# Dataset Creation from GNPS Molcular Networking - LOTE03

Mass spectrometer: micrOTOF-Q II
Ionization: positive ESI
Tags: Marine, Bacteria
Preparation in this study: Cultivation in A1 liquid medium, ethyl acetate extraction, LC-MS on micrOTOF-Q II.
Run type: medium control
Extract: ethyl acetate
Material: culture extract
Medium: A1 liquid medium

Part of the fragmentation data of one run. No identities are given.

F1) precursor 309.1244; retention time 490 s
strong (>30%): 130.0639 291.1084 293.0946
medium (5-30%): 96.0404 106.0903 263.0755 276.0974 281.0728 282.1068 307.1870

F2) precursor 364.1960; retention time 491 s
strong (>30%): 121.0706 130.0618 285.1694 300.1401 302.1453 332.1351 344.1062 345.1533 346.1884 347.1086

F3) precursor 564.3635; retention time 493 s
strong (>30%): 356.0704 547.3383 548.3301
medium (5-30%): 353.1017 357.0525 397.0957 459.2815 493.2228 538.2222 564.3558

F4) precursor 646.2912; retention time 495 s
strong (>30%): 380.1762 436.1609 437.1561 438.1522 439.1576 454.1758 477.1838
medium (5-30%): 382.1759 479.1764 480.1931

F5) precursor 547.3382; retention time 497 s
strong (>30%): 295.0863 313.1074 331.1377 335.1187 337.1859 344.1978 344.6936 355.7067 376.2081 545.2075

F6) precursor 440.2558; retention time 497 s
strong (>30%): 98.0616 122.0670 233.1304 274.1588 281.1451 297.1556 421.1167 422.2145 423.1945 438.1615

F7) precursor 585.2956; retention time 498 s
strong (>30%): 585.2939
medium (5-30%): 355.1267
weak (<5%): 326.0863 331.0942 375.1524 381.1324 382.1422 493.2137 569.2192 583.2557

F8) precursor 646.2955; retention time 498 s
strong (>30%): 436.1589 438.1545 439.1532 477.1826
medium (5-30%): 382.1849 403.1747 437.1711 454.1667 479.1770 480.1697

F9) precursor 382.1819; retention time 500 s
strong (>30%): 382.1829
medium (5-30%): 130.0734 158.0579 267.1155 345.0824 363.1244 364.1631 365.1597 366.1249 380.1854

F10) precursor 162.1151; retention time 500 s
strong (>30%): 105.0674 121.0614
medium (5-30%): 103.0473 104.9286 119.0523 119.9300 120.0805 135.8909

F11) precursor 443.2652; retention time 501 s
strong (>30%): 310.1100 331.1811 356.1139 428.1442 441.2113
medium (5-30%): 338.1323 382.1170 425.1540 427.1500 428.3214

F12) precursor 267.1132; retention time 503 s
strong (>30%): 267.1144
medium (5-30%): 91.0542 94.0271 108.0379 115.0567 124.1160 136.0623 136.9987 144.0913 265.1244

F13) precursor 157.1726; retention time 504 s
strong (>30%): 101.1070
medium (5-30%): 102.0389 102.1224 132.0869
weak (<5%): 115.0553

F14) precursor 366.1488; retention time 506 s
strong (>30%): 320.1470 348.1308 364.1977 366.1537
medium (5-30%): 107.0449 123.0526 130.0611 136.0633 346.1778 349.1409

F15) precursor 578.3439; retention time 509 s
strong (>30%): 103.0332 292.1718 314.1561 319.1585 334.1322 335.0247 363.1204 561.3092 576.3727 578.3423

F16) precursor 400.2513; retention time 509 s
strong (>30%): 400.2568
medium (5-30%): 383.1466 398.1674
weak (<5%): 130.0720 266.0886 280.1655 322.1124 338.2428 381.1580 384.1471

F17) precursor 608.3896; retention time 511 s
strong (>30%): 591.3673 592.3683 608.3939
medium (5-30%): 309.1791 353.2160 366.1400 367.1593 397.2416 547.3524 593.3811

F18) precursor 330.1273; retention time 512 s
strong (>30%): 312.1192
medium (5-30%): 94.0602 269.1125 284.1209 285.1237 294.0986 295.1045 313.1241 314.1454 328.1558

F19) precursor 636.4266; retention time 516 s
strong (>30%): 336.1669
medium (5-30%): 136.0643 284.1328 301.0958 327.1975 337.1677 355.1000 591.3863 634.2861 636.4274

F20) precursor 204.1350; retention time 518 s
strong (>30%): 89.0420 95.0129 103.0512 105.0735 114.0332 115.0534 117.1113 130.0688 132.0696 143.0768

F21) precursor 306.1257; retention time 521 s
strong (>30%): 262.1565 287.1261 289.1569 304.1679
medium (5-30%): 95.0121 107.0625 118.0617 260.1228 261.1558 286.1529

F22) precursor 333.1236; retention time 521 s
strong (>30%): 91.0528 107.0621 109.0643 119.0556 130.0678 136.0748 158.0633 331.1570
medium (5-30%): 148.0620 315.1279

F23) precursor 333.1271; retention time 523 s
strong (>30%): 333.1244
medium (5-30%): 91.0516 95.0476 107.0464 109.0620 119.0452 136.0676 165.0565 289.1565 314.1225

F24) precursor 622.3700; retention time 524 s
strong (>30%): 336.1696 605.3508 606.3298 622.3745
medium (5-30%): 103.0365 284.1412 317.0829 323.1742 337.1577 620.2574

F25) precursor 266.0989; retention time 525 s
strong (>30%): 266.0971
medium (5-30%): 97.0632 105.0678 107.0529 112.0196 118.0634 119.0649 129.0798 136.0709 260.1883

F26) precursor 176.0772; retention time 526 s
strong (>30%): 103.0532 118.0653 130.0684
medium (5-30%): 91.0500 102.0484 104.0569 117.0580 119.0670 131.0659 158.0680

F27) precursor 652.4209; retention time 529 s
strong (>30%): 635.3928 636.3949 652.4188
medium (5-30%): 309.1935 353.2197 397.2450 637.3929
weak (<5%): 133.0900 547.3433 591.3697

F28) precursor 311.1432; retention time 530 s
strong (>30%): 103.0527 107.0516 120.0814 283.1441 311.1421
medium (5-30%): 91.0510 114.0430 119.0505 136.0796 284.1493

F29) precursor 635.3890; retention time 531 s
strong (>30%): 284.1455 285.1566 311.1431 350.1499 351.1563
medium (5-30%): 107.0424 130.0631 309.1285 322.1246 327.1599

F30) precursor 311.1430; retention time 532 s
strong (>30%): 107.0513 120.0818 283.1482 311.1400
medium (5-30%): 91.0517 103.0573 114.0439 119.0500 136.0792 284.1461
